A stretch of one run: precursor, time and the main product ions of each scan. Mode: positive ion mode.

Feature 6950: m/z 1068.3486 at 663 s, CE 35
777.4616	15
369.1234	46
299.0619	68
295.1035	55
239.0951	99
227.0222	17
225.0430	100
221.0847	74
167.0551	22
149.0449	35

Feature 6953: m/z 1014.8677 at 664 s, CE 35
999.2634	73
821.6693	73
816.8745	66
716.5844	100
265.7146	58
261.7809	69
256.2948	81
215.7538	63
197.8418	57
159.9283	75

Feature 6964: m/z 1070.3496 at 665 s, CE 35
1012.4342	39
756.5877	35
300.0642	37
299.0627	59
240.0960	49
239.0947	100
225.0429	77
221.0843	69
214.1536	36
149.0448	55

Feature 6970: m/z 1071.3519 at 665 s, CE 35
398.6967	36
322.2937	28
299.0613	56
281.0509	38
253.0901	27
239.0949	100
225.0428	88
221.0845	45
176.9152	29
153.0688	27

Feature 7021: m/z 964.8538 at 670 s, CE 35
947.7710	75
777.2632	74
732.7871	70
666.5775	75
620.5255	77
618.5159	89
617.5106	70
606.5528	100
605.5494	85
462.1319	77

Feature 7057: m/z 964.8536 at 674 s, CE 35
618.5178	100
617.5143	52
608.5715	64
607.5699	44
495.5689	28
277.2160	33
242.9933	27
189.1371	28
133.0862	29
104.0155	16

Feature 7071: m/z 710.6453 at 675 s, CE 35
665.4637	93
609.4005	49
553.3376	60
497.2775	81
496.2736	83
384.1470	37
369.3554	100
367.3390	46
89.0602	69
87.0445	36

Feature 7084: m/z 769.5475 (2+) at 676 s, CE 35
960.5958	12
769.5453	10
761.5372	11
341.3420	12
221.1387	21
199.1249	8
177.1121	44
173.4616	100
134.0891	10
133.0858	86

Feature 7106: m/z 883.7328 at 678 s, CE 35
883.7407	100
866.6866	28
718.9525	17
606.5590	21
573.3104	18
563.4982	17
482.3921	25
480.3767	19
299.2000	21
95.0855	25

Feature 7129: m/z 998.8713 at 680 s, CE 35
938.4152	92
840.5511	100
695.8765	89
603.5400	91
591.5670	91
577.0652	89
366.3829	92
349.6761	81
309.8626	82
302.6832	88

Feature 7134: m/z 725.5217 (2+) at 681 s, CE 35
1213.8816	9
1170.8658	9
1081.7898	13
640.2377	10
283.1756	10
221.1384	28
177.1122	58
173.4673	24
173.4579	100
133.0858	85

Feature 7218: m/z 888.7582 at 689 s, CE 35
615.4977	85
601.5206	100
589.4819	66
577.5210	56
277.2168	62
191.0441	28
188.2405	24
148.1041	23
133.0858	25
98.0786	15

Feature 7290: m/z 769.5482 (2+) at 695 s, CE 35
769.5465	39
761.0333	15
385.3694	15
353.2180	15
221.1386	31
177.1122	64
173.4645	36
147.3597	20
147.3585	19
133.0858	100

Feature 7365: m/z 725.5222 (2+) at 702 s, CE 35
1212.8695	13
725.5205	17
717.5070	14
341.3409	13
221.1384	35
177.1121	55
173.4667	13
173.4576	34
147.3585	22
133.0858	100

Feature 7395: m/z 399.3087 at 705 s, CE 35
399.3090	100
296.2944	16
285.0612	9
228.2145	8
202.2501	9
106.9012	8
101.0597	9
71.0856	16
71.0433	7
67.0628	9

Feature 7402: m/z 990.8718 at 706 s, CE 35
667.7823	76
661.6168	95
615.4974	100
450.0396	79
449.8550	76
294.2485	74
264.9535	74
260.0905	73
235.1134	82
143.9261	73

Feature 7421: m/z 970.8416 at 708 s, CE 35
902.7283	100
782.3917	65
691.8526	53
383.7393	63
241.0923	48
219.7939	55
164.0608	48

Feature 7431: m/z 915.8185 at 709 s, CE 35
898.9031	77
898.7466	75
859.5067	68
789.2325	73
622.7303	69
616.4955	100
606.5499	76
606.4098	68
604.5394	73
569.6779	70

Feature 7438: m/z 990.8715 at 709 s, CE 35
142.9267	100
139.8885	91
121.9967	78
109.0145	73

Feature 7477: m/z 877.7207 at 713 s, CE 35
877.7205	100
620.8785	8
587.5803	9
457.2806	8
398.1946	7
392.2753	8
284.3214	7
234.7903	7
199.2249	7
133.0858	12

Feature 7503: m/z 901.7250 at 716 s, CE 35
901.7236	100
597.4877	3
531.8597	2
531.7927	2
507.2014	2
503.3830	2
378.7126	2
327.1022	2
177.1121	5
133.0856	10

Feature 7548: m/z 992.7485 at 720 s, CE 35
798.3923	67
763.6828	66
628.4348	67
349.2412	60
308.1566	61
133.0861	100
126.8833	43
114.0587	38
111.0917	44
103.8540	33

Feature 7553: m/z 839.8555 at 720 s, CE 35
523.3646	100
447.6848	100
366.3022	80
326.9228	82
325.7195	88
223.7490	74
211.2215	79

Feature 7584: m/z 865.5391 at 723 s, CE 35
710.2111	35
382.9782	31
313.8327	39
284.1958	30
276.2582	31
202.2343	26
195.9213	25
177.1119	51
133.0857	100
115.8600	23

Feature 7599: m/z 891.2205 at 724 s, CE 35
598.5674	38
591.4936	40
577.5180	100
269.7364	33
261.1721	31
216.2493	30
193.1999	29
192.2296	30
144.9984	25
133.0424	25

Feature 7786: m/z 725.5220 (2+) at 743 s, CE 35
1257.9083	9
1081.8008	10
718.0132	10
717.5062	9
385.3686	14
221.1389	23
199.1257	14
177.1124	35
173.4612	100
133.0862	85

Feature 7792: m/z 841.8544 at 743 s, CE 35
539.2057	100
479.9132	81
366.2736	80
351.2929	66
313.8804	67
133.0859	97
122.9796	55
104.0748	40
89.0597	73

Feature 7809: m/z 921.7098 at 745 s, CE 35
853.7258	100
665.3738	3
575.5041	3
555.6235	3
334.8045	4
266.9564	3
177.1117	2
163.0146	2
133.8379	2
133.0861	4

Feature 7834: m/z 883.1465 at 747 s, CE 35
672.9261	82
660.0507	96
625.5087	92
601.5174	86
457.6835	100
239.2492	73
185.1159	77
151.1973	80
136.0167	74
95.0854	89

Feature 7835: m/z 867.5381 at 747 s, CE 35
741.3661	100
339.6589	82
230.2838	89
205.9384	65
187.7784	67
168.1072	63
145.9081	64
134.9117	53
90.9525	46

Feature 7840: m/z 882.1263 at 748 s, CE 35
625.5101	55
624.5063	100
601.5115	48
600.5051	41
599.4933	61
598.4918	59
578.5221	47
97.9745	78
97.9703	57
95.0855	50

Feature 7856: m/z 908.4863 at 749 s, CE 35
829.5179	79
794.2427	69
739.8213	67
627.5202	73
625.5074	100
624.5020	74
305.8689	69
297.0075	67
196.8374	73
133.0859	98

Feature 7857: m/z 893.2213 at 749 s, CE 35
701.3245	99
216.0038	81
135.1605	83
133.0859	100
124.8529	70
122.0140	53
109.0341	57
92.0484	50

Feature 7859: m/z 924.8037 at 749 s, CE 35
651.5361	23
625.5199	20
603.5358	8
577.5200	100
339.2886	5
313.2524	7
295.2425	5
133.0859	6
131.0854	5
95.0854	9

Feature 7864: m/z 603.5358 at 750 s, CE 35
603.5327	100
365.3113	3
265.2531	5
121.1011	3
109.1012	7
97.1010	6
95.0853	9
89.0596	3
83.0854	4
81.0698	6

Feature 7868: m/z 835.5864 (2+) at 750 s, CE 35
591.5353	19
577.5189	53
565.5180	12
563.5032	75
549.4879	33
537.4882	100
221.1383	4
177.1121	9
173.4659	17
173.4564	23

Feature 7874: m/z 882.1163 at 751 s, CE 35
625.5091	57
624.5070	100
601.5123	60
600.5046	77
599.4939	66
598.4903	65
577.5137	94
576.5095	58
97.9745	95
95.0856	64

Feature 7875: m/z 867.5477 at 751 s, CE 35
819.9673	96
601.1860	100
456.0016	94
429.9265	88
403.3969	94
391.3230	91
240.2905	81
206.0019	75
182.0858	78
135.8433	75

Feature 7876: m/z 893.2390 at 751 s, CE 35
850.7178	88
648.4863	84
601.5188	100
564.9139	80
526.1867	80
394.1192	82
356.2695	82
341.1167	82
241.1888	80
133.0861	98

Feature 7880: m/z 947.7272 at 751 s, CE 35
879.7415	100
623.5065	3
597.4827	3
503.9305	2
356.6636	2
290.8531	2
166.9449	2

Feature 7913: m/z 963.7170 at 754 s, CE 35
905.7570	100
722.7003	6
481.2763	5
449.5049	5
397.9380	5
296.6860	5
200.7945	4
144.0101	4
116.1077	3

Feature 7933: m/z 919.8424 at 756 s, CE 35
796.8936	95
630.1371	98
537.4778	90
534.5929	94
381.9574	93
360.6897	83
325.8138	92
262.0378	100
166.9187	84
137.8804	80

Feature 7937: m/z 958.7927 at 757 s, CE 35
958.7914	100
837.2360	4
620.5779	4
426.8864	5
225.2399	3
123.0440	3
102.0913	3

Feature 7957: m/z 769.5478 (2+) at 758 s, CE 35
769.5483	17
761.5331	15
385.3687	13
353.2177	13
341.3420	17
221.1384	22
199.1250	14
177.1119	28
173.4595	100
133.0857	99

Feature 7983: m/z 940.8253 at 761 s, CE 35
923.8003	37
814.1865	34
758.7214	33
643.5646	100
641.5535	63
615.5425	45
601.5198	42
515.2725	40
389.7729	36
317.0053	31

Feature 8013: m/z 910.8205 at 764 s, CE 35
842.7248	97
800.4789	97
768.6079	96
638.5342	90
618.3151	100
435.2992	95
241.9674	72
238.8690	78
151.8346	79
133.0858	75

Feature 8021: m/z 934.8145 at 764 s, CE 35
778.8911	62
705.5032	56
669.1301	58
651.5355	75
589.5554	100
584.6161	55
577.4450	49
482.7979	54
155.1296	39
123.1170	38

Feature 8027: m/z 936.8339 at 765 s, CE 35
883.0696	61
868.7411	100
855.7424	65
812.2469	59
783.6084	55
477.0919	59
411.8793	62
313.1245	64
244.7856	54
150.1097	52

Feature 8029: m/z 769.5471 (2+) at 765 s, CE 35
769.5480	22
353.2178	13
341.3420	15
221.1384	35
177.1122	46
173.4658	17
173.4566	33
147.3654	15
147.3559	23
133.0858	100

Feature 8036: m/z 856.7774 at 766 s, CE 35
623.3654	9
599.5038	100
511.5308	11
285.8742	10
236.8374	10
167.7896	9
128.0374	7
101.0433	6
95.0856	6

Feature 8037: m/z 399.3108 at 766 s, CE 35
399.3092	100
275.1179	15
254.0264	12
225.9415	15
155.0917	16
153.1397	12
129.0546	26
101.0593	17
71.0854	14
65.9097	14

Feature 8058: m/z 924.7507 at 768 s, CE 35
924.7499	100
911.3163	16
856.7418	23
770.0705	14
475.5695	14
366.8987	15
289.8033	13
190.1250	11
133.0861	20
128.1570	10

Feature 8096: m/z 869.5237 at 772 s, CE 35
710.0663	100
375.7978	78
250.0014	73
196.1779	66
182.1096	67
171.8377	65
152.9861	64
102.0469	49
98.9187	39

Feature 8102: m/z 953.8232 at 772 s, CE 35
811.2787	88
730.5764	100
566.4373	92
496.8391	96
466.0182	100
440.8120	96
245.0891	79
185.9404	78
118.1005	62
110.9464	60

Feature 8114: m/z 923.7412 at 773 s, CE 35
923.7466	76
855.7415	100
744.6405	8
728.2128	9
683.5252	7
455.8084	7
339.8688	7
283.3026	7
177.1116	8
133.0860	27

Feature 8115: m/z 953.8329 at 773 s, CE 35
903.5846	91
699.0082	100
603.5310	98
574.3439	79
521.7303	94
503.0866	79
309.3537	78
209.2228	71
125.8560	54
114.0905	52

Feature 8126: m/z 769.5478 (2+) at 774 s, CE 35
1212.8704	12
960.5937	13
769.5455	30
341.3421	16
309.1904	13
221.1382	20
177.1121	46
173.4666	25
173.4571	57
133.0858	100

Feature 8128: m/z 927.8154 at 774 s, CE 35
745.5380	59
606.5568	97
605.5490	100
347.2565	64
239.9770	49
154.0070	43
109.1011	47
95.0853	41

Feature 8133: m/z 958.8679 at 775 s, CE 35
725.4811	23
682.1859	23
342.8414	24
342.8181	21
197.0450	19
158.1365	16
136.0356	16
123.0397	16
114.8795	16
100.1120	100

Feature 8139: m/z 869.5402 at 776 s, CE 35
722.6906	83
645.2734	86
594.5477	93
464.2074	88
441.9503	91
218.2350	100
218.0391	84
200.9060	85
163.9144	70
150.0063	60

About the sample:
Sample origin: Homo sapiens
MS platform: Obitrap ID-X Tribrid
Study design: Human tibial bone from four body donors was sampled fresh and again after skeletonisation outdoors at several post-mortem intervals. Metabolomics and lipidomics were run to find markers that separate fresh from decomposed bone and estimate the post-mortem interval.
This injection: time: 2-10 days (fresh, pre-placement); clinical group: deceased body donor; material: tibial bone; method: reversed-phase C18, positive ESI, lipidomics; decomposition stage: Fresh
Project: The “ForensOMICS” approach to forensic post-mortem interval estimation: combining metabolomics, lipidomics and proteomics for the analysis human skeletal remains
